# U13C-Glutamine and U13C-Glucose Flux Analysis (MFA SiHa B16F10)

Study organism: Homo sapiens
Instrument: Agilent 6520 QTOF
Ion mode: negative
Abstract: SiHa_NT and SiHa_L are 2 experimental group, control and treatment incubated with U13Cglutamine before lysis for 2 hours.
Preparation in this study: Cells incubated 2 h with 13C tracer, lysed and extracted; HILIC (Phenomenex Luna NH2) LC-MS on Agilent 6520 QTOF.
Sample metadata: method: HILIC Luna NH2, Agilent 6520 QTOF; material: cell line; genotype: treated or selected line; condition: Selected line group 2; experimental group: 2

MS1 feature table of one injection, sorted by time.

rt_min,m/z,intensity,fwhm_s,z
5.94,157.085,1.5e3,21,-
5.95,331.266,1.8e3,49,-
5.97,726.524,1.7e3,46,1
5.97,869.592,1.5e3,64,-
5.97,233.088,1.3e3,14,-
5.97,373.057,1.2e3,6,-
5.97,564.210,1.2e3,16,-
5.97,272.103,1.1e3,22,-
5.99,661.266,1.6e3,12,-
6.00,852.606,3.0e3,53,-
6.02,160.043,3.9e3,82,-
6.02,345.117,2.1e3,17,-
6.02,417.074,1.6e3,45,-
6.02,740.520,1.3e3,73,-
6.02,806.565,1.3e3,47,-
6.02,341.120,1.2e3,15,-
6.04,854.598,1.6e3,62,-
6.04,479.173,1.2e3,62,-
6.05,345.125,2.6e3,7,-
6.05,223.047,2.2e3,50,-
6.05,146.027,1.6e3,65,-
6.05,599.307,1.5e3,8,-
6.07,268.103,1.8e3,31,-
6.09,867.581,3.0e3,49,1
6.09,331.122,1.9e3,96,-
6.09,328.113,1.8e3,5,-
6.09,146.081,1.7e3,43,-
6.09,870.592,1.3e3,47,1
6.09,241.072,1.3e3,14,-
6.09,346.128,1.2e3,18,-
6.09,386.155,1.2e3,41,-
6.09,283.034,1.2e3,21,-
6.10,355.095,1.3e3,7,-
6.12,292.071,1.9e3,10,-
6.12,373.058,1.7e3,6,-
6.12,830.591,1.4e3,61,-
6.12,171.136,1.2e3,19,-
6.15,725.521,3.6e3,52,-
6.15,117.069,2.5e3,28,-
6.17,239.021,2.4e3,16,-
6.17,448.305,2.3e3,32,-
6.17,74.025,1.7e3,76,-
6.19,855.610,1.4e3,47,-
6.19,390.170,1.2e3,6,-
6.20,372.129,2.4e3,10,-
6.20,777.561,1.9e3,63,-
6.20,600.234,1.6e3,53,-
6.22,372.063,3.3e3,32,-
6.22,328.117,1.6e3,9,-
6.22,176.982,1.1e3,87,-
6.24,193.062,3.6e3,74,-
6.24,465.166,2.4e3,11,-
6.24,377.084,1.3e3,14,-
6.25,345.133,2.9e3,12,-
6.25,387.166,2.0e3,40,-
6.25,378.149,2.0e3,31,-
6.27,752.538,3.2e3,57,-
6.27,212.077,1.2e3,20,-
6.29,173.095,1.8e3,7,-
6.29,443.133,1.2e3,35,-
6.30,272.099,1.5e3,13,-
6.32,753.543,1.9e3,58,1
6.32,131.077,1.7e3,28,-
6.32,227.201,1.5e3,30,-
6.32,286.098,1.2e3,42,-
6.32,430.066,1.2e3,10,-
6.32,802.591,1.1e3,44,-
6.35,235.180,1.9e3,129,-
6.39,345.130,3.1e3,15,-
6.39,259.107,1.4e3,64,-
6.40,391.124,3.4e3,79,-
6.40,352.140,2.4e3,44,-
6.40,223.049,2.0e3,11,-
6.40,331.266,1.6e3,48,-
6.40,388.131,1.5e3,24,-
6.40,835.540,1.5e3,22,-
6.40,243.178,1.2e3,24,-
6.42,348.152,2.7e3,53,-
6.42,243.081,2.3e3,91,-
6.44,441.133,2.3e3,57,-
6.44,247.043,1.6e3,22,-
6.44,149.053,1.3e3,20,-
6.45,292.073,2.4e3,63,-
6.45,228.160,1.4e3,34,-
6.45,268.104,1.4e3,5,-
6.45,241.076,1.3e3,10,-
6.47,391.287,2.9e3,189,-
6.47,413.169,2.6e3,88,-
6.47,373.170,1.9e3,6,-
6.49,779.564,1.2e3,64,-
6.50,171.137,1.5e3,44,-
6.50,204.085,1.2e3,15,-
6.52,433.070,2.0e3,13,-
6.52,275.106,1.7e3,83,-
6.52,115.072,1.4e3,17,-
6.54,428.109,1.7e3,58,-
6.54,417.074,1.7e3,34,-
6.55,753.541,1.3e3,14,-
6.57,256.095,3.8e3,68,-
6.57,431.126,1.3e3,29,-
